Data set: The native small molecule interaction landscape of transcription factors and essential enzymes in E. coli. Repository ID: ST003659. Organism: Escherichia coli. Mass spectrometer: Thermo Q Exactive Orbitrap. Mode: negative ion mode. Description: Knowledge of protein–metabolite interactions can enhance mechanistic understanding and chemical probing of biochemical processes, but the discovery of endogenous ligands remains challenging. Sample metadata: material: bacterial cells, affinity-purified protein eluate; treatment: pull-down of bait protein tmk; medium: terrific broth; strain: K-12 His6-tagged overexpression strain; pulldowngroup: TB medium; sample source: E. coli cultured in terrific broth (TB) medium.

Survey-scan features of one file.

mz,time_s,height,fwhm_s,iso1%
568.831,67,1.4e5,12,-
833.743,67,1.4e5,8,-
470.871,67,1.4e5,12,-
567.828,67,1.4e5,9,-
716.787,67,1.4e5,8,-
536.842,67,1.4e5,13,-
295.946,67,1.3e5,10,-
378.885,67,1.3e5,11,-
400.867,68,1.7e7,18,5
334.896,68,1.4e7,20,-
612.796,68,7.5e6,14,12
367.881,68,5.7e6,16,5
122.966,68,4.8e6,26,-
506.831,68,4.5e6,18,7
546.824,68,4.4e6,16,7
190.954,68,3.3e6,22,-
685.774,68,2.4e6,10,11
652.788,68,2.4e6,13,16
632.792,68,2.2e6,12,11
559.813,68,2.2e6,12,24
402.883,68,1.8e6,16,-
140.977,68,1.6e6,30,-
312.914,68,1.5e6,21,-
758.752,68,1.4e6,12,19
480.852,68,1.2e6,16,-
401.369,68,7.0e5,15,-
950.684,68,6.7e5,9,-
641.775,68,6.2e5,18,22
864.715,68,5.9e5,12,22
680.784,68,5.5e5,12,-
484.849,68,5.2e5,20,-
555.806,68,5.2e5,18,-
692.781,68,5.1e5,14,-
686.275,68,4.5e5,12,62
767.413,68,4.4e5,7,-
1089.634,68,4.2e5,8,-
348.387,68,4.1e5,15,37
714.753,68,4.1e5,15,-
633.293,68,4.0e5,10,63
416.899,68,3.9e5,15,-
767.736,68,3.7e5,13,-
560.315,68,3.4e5,12,-
608.788,68,3.2e5,18,-
482.871,68,3.0e5,13,-
858.718,68,2.9e5,8,-
387.878,68,2.8e5,14,-
820.717,68,2.7e5,12,-
911.700,68,2.6e5,8,-
853.703,68,2.5e5,16,-
813.732,68,2.4e5,9,-
898.204,68,2.3e5,7,70
845.220,68,2.3e5,8,96
931.190,68,2.2e5,8,-
1109.631,68,2.1e5,9,-
966.668,68,2.1e5,15,-
892.709,68,2.0e5,9,-
230.927,68,1.8e5,18,-
1288.572,68,1.8e5,7,-
336.912,68,1.7e5,18,-
683.769,68,1.7e5,12,-
917.698,68,1.5e5,8,-
675.769,68,1.5e5,13,-
137.026,68,1.5e5,12,-
628.828,68,1.4e5,7,-
252.954,68,1.4e5,8,-
1085.630,68,1.4e5,8,-
440.860,69,5.9e6,18,5
294.903,69,5.4e6,21,-
347.885,69,4.6e6,16,3
453.849,69,9.4e5,15,-
368.383,69,5.3e5,15,57
526.827,69,5.1e5,14,-
661.770,69,4.0e5,16,-
336.900,69,2.9e5,18,-
800.721,69,2.9e5,18,-
230.935,69,2.4e5,25,-
246.942,69,1.6e5,15,-
1222.597,69,1.5e5,9,-
381.879,70,2.4e5,12,-
187.954,70,1.9e5,20,-
188.938,71,3.8e6,27,-
335.899,71,5.0e5,22,-
277.924,71,2.7e5,20,-
343.896,71,2.3e5,19,-
171.959,71,2.1e5,20,-
211.952,71,1.8e5,18,-
237.931,71,1.4e5,19,-
228.931,72,1.6e7,24,3
162.959,72,1.5e7,25,-
268.924,72,8.0e6,24,3
206.949,72,1.5e6,25,-
314.899,72,5.5e5,15,-
396.861,72,5.3e5,22,-
323.882,72,2.5e5,14,-
482.829,72,2.4e5,20,-
354.892,72,2.1e5,15,-
127.896,72,1.4e5,11,-
134.893,74,2.4e6,13,-
202.952,74,1.0e6,25,-
136.890,74,6.9e5,13,-
436.844,74,5.0e5,27,-
272.921,74,3.7e5,27,-
429.846,74,2.8e5,21,-
135.893,74,2.6e5,12,-
295.906,74,2.1e5,21,-
389.876,74,1.8e5,16,-
384.875,74,1.3e5,19,-
370.872,75,5.2e5,28,-
449.843,75,4.2e5,20,-
149.008,75,1.5e5,41,-
164.963,75,1.5e5,25,-
376.864,76,5.3e5,20,-
304.900,76,3.3e5,24,-
163.962,76,2.0e5,25,-
330.880,76,1.8e5,32,-
165.040,80,6.1e5,37,-
200.092,89,2.0e5,22,-
156.029,89,1.7e5,38,-
231.087,89,1.7e5,16,-
125.899,89,1.3e5,15,-
198.040,202,3.0e5,26,9
170.081,209,5.8e5,17,9
168.029,209,1.5e5,24,-
277.129,211,2.9e5,19,13
126.091,211,2.0e5,19,8
152.034,214,3.7e5,14,7
228.123,222,3.6e5,10,12
335.171,232,1.4e5,13,17
184.097,241,6.0e5,20,11
140.107,241,2.1e5,18,-
243.160,253,1.9e5,6,-
228.160,280,1.4e5,6,-
133.013,309,1.7e5,208,-
242.176,313,1.2e6,6,15
216.853,317,3.5e5,25,-
133.068,326,2.0e5,15,-
165.040,338,1.2e6,108,-
159.083,348,7.6e5,19,8
228.931,351,1.4e5,36,-
162.959,352,1.5e5,39,-
172.957,364,1.1e6,257,-
167.052,364,1.9e5,106,10
157.122,365,1.5e6,15,10
177.076,373,1.6e5,289,-
170.978,374,2.7e5,261,-
120.065,378,2.2e5,437,-
216.853,379,6.0e5,93,-
217.853,379,1.5e5,88,-
227.164,380,2.5e5,9,11
294.831,380,1.6e5,62,29
114.933,383,2.8e5,126,-
192.910,383,2.7e5,125,-
194.905,384,5.3e6,125,-
272.883,384,9.0e5,48,-
195.905,384,8.3e5,109,-
196.902,384,2.1e5,107,-
273.883,384,2.0e5,58,-
293.176,390,7.6e5,10,18
171.138,391,7.3e5,14,11
309.170,391,1.5e5,9,-
234.872,393,5.8e5,61,-
221.121,396,3.3e5,9,12
130.050,400,2.6e5,421,-
148.076,401,1.6e5,456,-
316.191,401,1.4e5,7,-
185.154,403,2.3e5,11,-
313.238,403,2.1e5,6,-
221.121,406,2.1e6,5,10
431.220,409,4.1e5,6,24
116.927,410,9.6e6,124,-
117.927,410,1.2e6,124,8
240.870,410,9.5e5,61,-
238.869,410,6.7e5,61,-
237.871,410,6.4e5,60,-
242.872,410,4.0e5,60,-
239.871,410,3.8e5,58,-
236.870,410,3.7e5,61,-
118.925,410,3.1e5,126,-
161.912,410,2.3e5,98,-
199.169,411,2.0e6,7,13
193.071,411,9.9e5,7,7
318.207,413,2.6e6,5,20
418.132,413,1.9e5,5,-
475.246,414,1.1e6,6,26
160.892,414,6.3e5,106,-
279.917,414,4.8e5,5,-
270.207,414,2.4e5,7,17
277.144,415,1.3e5,9,-
519.272,418,1.1e6,6,27
412.966,418,1.6e5,9,-
563.299,420,1.2e6,6,30
213.185,420,4.5e5,7,14
299.259,420,3.2e5,6,21
121.065,421,5.4e5,17,9
355.285,421,1.6e5,6,-
607.325,422,9.8e5,6,32
158.892,422,3.3e5,106,-
494.969,422,1.8e5,6,-
159.893,424,6.0e5,106,-
161.893,424,3.7e5,107,-
